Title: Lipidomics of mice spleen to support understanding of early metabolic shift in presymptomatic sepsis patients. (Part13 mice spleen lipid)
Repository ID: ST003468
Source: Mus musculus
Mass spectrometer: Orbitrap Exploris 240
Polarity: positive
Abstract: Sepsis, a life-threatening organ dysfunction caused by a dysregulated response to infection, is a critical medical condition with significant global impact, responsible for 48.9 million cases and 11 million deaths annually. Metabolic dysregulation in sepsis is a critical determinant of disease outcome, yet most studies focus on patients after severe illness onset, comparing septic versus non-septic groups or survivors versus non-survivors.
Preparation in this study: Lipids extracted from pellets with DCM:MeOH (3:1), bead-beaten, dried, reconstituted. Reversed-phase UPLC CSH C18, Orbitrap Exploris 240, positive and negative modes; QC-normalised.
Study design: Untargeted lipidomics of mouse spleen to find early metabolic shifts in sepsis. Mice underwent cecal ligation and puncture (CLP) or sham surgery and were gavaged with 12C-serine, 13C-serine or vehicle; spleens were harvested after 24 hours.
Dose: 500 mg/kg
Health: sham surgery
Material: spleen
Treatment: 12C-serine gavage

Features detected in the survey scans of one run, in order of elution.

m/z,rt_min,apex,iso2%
359.028,13.93,1.2e6,-
268.978,13.93,1.1e6,-
764.574,13.93,1.1e6,-
1367.259,13.93,8.6e5,97
355.070,13.93,8.5e5,-
1205.323,13.93,8.4e5,-
1139.255,13.93,8.3e5,-
285.010,13.93,7.9e5,-
305.591,13.93,7.3e5,-
1286.271,13.93,6.2e5,-
227.451,13.93,5.2e5,-
1156.184,13.93,5.0e5,-
429.089,13.93,4.5e5,-
305.841,13.93,4.5e5,-
305.081,13.93,3.8e5,-
685.205,13.93,3.7e5,-
610.184,13.93,3.5e5,-
496.420,13.93,3.5e5,-
1172.306,13.94,1.8e6,-
1141.209,13.94,7.8e5,-
1366.260,13.94,5.7e5,-
665.461,13.94,5.3e5,-
1140.207,13.94,4.7e5,-
1162.285,13.96,1.2e6,75
823.666,13.96,7.3e5,-
468.390,13.96,4.7e5,-
1155.183,13.96,3.9e5,-
1031.189,13.97,3.2e5,-
1069.367,13.98,2.0e6,57
1068.366,13.98,1.7e6,-
1331.224,13.98,1.6e6,-
1082.372,13.98,1.6e6,58
828.650,13.98,1.4e6,-
685.436,13.98,1.4e6,-
1390.191,13.98,1.2e6,-
982.295,13.98,1.1e6,64
936.306,13.98,1.0e6,-
1442.256,13.98,8.4e5,-
1081.362,13.98,8.0e5,-
1298.236,13.98,7.9e5,-
